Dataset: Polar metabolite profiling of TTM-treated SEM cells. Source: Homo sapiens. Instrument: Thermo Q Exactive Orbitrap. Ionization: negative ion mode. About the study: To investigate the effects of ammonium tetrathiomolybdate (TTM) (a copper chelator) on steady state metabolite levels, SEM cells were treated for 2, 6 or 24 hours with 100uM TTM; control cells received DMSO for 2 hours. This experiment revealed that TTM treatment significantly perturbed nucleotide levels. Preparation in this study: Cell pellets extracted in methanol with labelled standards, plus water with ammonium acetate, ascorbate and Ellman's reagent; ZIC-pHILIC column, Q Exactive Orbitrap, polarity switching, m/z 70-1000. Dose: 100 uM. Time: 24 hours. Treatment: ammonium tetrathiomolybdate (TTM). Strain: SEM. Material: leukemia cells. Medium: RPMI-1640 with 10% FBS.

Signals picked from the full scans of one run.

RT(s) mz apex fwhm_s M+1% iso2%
462 203.019 7.1e5 18 - -
462 306.071 5.4e5 15 - -
462 419.082 4.4e5 29 - -
462 389.053 3.6e5 20 - -
462 226.035 3.6e5 7 - -
462 248.077 3.5e5 13 - -
462 298.056 3.4e5 20 - -
462 185.986 3.3e5 22 - -
462 200.997 2.9e5 8 - -
463 335.077 3.5e6 9 - -
463 321.082 2.7e6 21 - -
463 407.063 2.4e6 33 16 -
463 379.088 2.2e6 24 19 -
463 172.025 1.6e6 33 - -
463 295.066 1.6e6 15 - -
463 333.062 1.4e6 14 - -
463 125.024 1.1e6 23 - -
463 337.077 9.0e5 15 - -
463 359.042 8.7e5 13 - -
463 143.035 6.5e5 30 - -
463 302.051 6.3e5 24 - -
463 435.094 6.3e5 12 - -
463 423.094 5.6e5 23 - -
463 493.099 5.1e5 17 - -
463 352.068 5.0e5 13 - -
463 290.068 4.5e5 12 - -
463 433.078 4.2e5 23 - -
463 479.084 4.0e5 15 - -
463 492.079 3.9e5 14 - -
463 326.023 3.7e5 5 - -
463 161.045 3.6e5 22 - -
463 313.056 3.4e5 21 - -
463 273.025 3.0e5 21 - -
464 86.025 1.3e6 25 - -
464 360.990 1.2e6 10 - -
464 437.073 1.1e6 15 - -
464 350.053 9.2e5 10 - -
464 327.019 8.2e5 10 - -
464 375.056 5.3e5 16 - -
464 159.029 5.3e5 15 - -
464 249.025 5.2e5 12 - -
464 285.025 4.9e5 29 - -
464 393.103 4.5e5 13 - -
464 195.029 4.2e5 21 - -
464 228.051 3.8e5 28 - -
464 176.056 3.7e5 14 - -
464 302.087 3.3e5 21 - -
464 453.104 3.1e5 10 - -
464 380.985 2.9e5 14 - -
465 305.032 3.1e6 31 - -
465 113.024 9.7e5 20 - -
465 232.050 8.4e5 18 - -
465 390.104 7.3e5 28 - -
465 173.045 7.3e5 14 - -
465 350.080 6.0e5 16 - -
465 421.090 6.0e5 7 - -
465 216.051 5.4e5 30 - -
465 334.083 4.8e5 10 - -
465 190.027 4.3e5 16 - -
465 274.056 4.1e5 28 - -
465 438.105 4.0e5 8 - -
465 391.088 3.7e5 13 - -
465 241.035 2.7e5 7 - -
466 154.014 3.4e6 31 - -
466 362.053 1.7e6 10 - -
466 363.073 1.7e6 9 - -
466 351.073 1.4e6 16 - -
466 364.068 1.3e6 12 - -
466 135.023 8.9e5 12 - -
466 312.000 8.7e5 13 - -
466 315.052 8.6e5 12 - -
466 265.001 7.8e5 17 - -
466 239.003 7.5e5 13 - -
466 345.063 7.3e5 10 - -
466 363.056 7.2e5 16 - -
466 306.082 6.7e5 24 - -
466 291.035 6.1e5 30 - -
466 141.019 6.0e5 25 - -
466 322.085 5.8e5 12 - -
466 82.030 5.7e5 16 - -
466 409.079 5.5e5 17 - -
466 81.046 5.1e5 36 - -
466 161.026 4.9e5 14 - -
466 318.082 4.3e5 27 - -
466 436.077 4.2e5 12 - -
466 351.093 4.1e5 29 - -
466 395.063 4.0e5 13 - -
466 221.066 3.7e5 6 - -
466 233.066 3.6e5 20 - -
466 171.066 3.5e5 32 - -
466 146.024 3.4e5 15 - -
466 433.098 3.0e5 7 - -
467 182.045 1.9e6 30 - -
467 379.069 1.5e6 13 - -
467 393.083 1.2e6 12 - -
467 110.024 1.1e6 36 - -
467 389.073 1.0e6 18 - -
467 349.058 8.8e5 20 - -
467 160.025 7.5e5 23 - -
467 84.009 7.2e5 30 - -
467 183.030 5.8e5 17 - -
467 138.968 5.8e5 12 - -
467 359.079 5.5e5 12 - -
467 112.985 4.9e5 29 - -
467 257.048 4.8e5 6 - -
467 419.063 3.8e5 8 - -
467 143.071 3.6e5 25 - -
468 376.049 1.4e6 7 - -
468 465.068 8.3e5 10 - -
468 91.022 7.8e5 31 - -
468 372.077 6.4e5 6 - -
468 463.089 5.3e5 21 - -
468 387.037 5.3e5 8 - -
468 166.014 5.0e5 15 - -
468 261.072 5.0e5 10 - -
468 173.026 4.8e5 10 - -
468 362.078 4.5e5 12 - -
468 378.048 4.4e5 8 - -
468 348.054 4.2e5 12 - -
468 356.083 4.2e5 9 - -
468 243.062 4.0e5 6 - -
468 373.058 3.7e5 17 - -
468 88.988 3.6e5 14 - -
468 157.050 3.6e5 24 - -
470 233.047 3.3e6 15 - -
470 333.027 1.6e6 9 - -
470 247.026 1.1e6 13 - -
470 399.023 1.1e6 7 - -
470 185.968 9.6e5 12 - -
470 153.019 6.2e5 17 - -
470 290.088 5.6e5 7 - -
471 309.052 2.6e6 13 16 -
471 365.072 1.1e6 17 - -
471 386.094 8.3e5 13 - -
471 363.037 8.3e5 14 - -
471 95.980 6.4e5 29 - -
471 292.075 5.6e5 17 - -
471 130.018 3.7e5 9 - -
471 142.051 3.4e5 7 - -
472 315.063 1.6e6 7 30 -
472 435.058 7.3e5 14 - -
472 164.038 5.8e5 8 - -
472 257.030 5.3e5 18 - -
472 166.998 4.2e5 32 - -
472 407.083 4.1e5 22 - -
473 353.053 1.2e6 9 - -
473 388.984 6.7e5 12 - -
473 291.082 6.3e5 12 - -
473 346.078 5.4e5 9 - -
473 424.972 4.2e5 15 - -
474 372.072 1.2e6 6 - -
474 247.062 7.0e5 5 - -
474 224.019 5.7e5 8 - -
474 383.083 5.2e5 8 - -
475 163.031 3.0e6 11 - -
475 291.052 2.7e6 12 - -
475 446.990 2.4e6 8 - -
475 153.030 1.6e6 33 - -
475 457.028 6.7e5 8 - -
475 344.078 6.7e5 7 - -
475 124.988 5.4e5 10 - -
477 345.074 2.5e6 14 - -
477 375.085 1.5e6 6 - -
477 403.110 1.3e6 7 - -
477 351.002 5.5e5 6 - -
478 418.995 1.9e6 13 - -
478 157.062 1.4e6 11 - -
478 293.068 1.3e6 10 - -
478 365.012 9.7e5 15 - -
478 449.005 6.7e5 7 - -
478 325.041 6.4e5 12 - -
479 371.028 3.4e6 8 - -
479 487.039 3.0e6 13 - -
479 109.040 2.5e6 14 - -
479 262.061 1.1e6 9 - -
479 204.014 6.5e5 8 - -
480 115.003 8.2e5 8 - -
481 337.088 2.1e6 16 - -
482 135.043 2.8e6 3 - -
482 353.018 1.9e6 8 - -
482 223.045 1.8e6 10 - -
482 489.054 1.8e6 9 - -
482 135.011 1.6e6 8 - -
482 401.039 1.5e6 11 - -
483 87.009 2.8e6 29 - -
483 138.037 2.4e6 13 - -
483 351.054 2.0e6 16 - -
483 133.014 1.2e6 7 - -
483 91.731 1.0e6 15 - -
483 101.004 1.0e6 11 - -
483 163.080 9.8e5 9 - -
485 461.060 3.2e6 8 - -
485 72.993 1.9e6 3 - -
485 202.035 1.6e6 25 - -
486 229.976 2.5e6 18 - -
488 321.044 2.5e6 20 - -
489 316.990 2.6e6 18 - -
489 315.019 2.5e6 14 - -
489 101.004 1.6e6 10 - -
490 266.030 1.6e6 9 - -
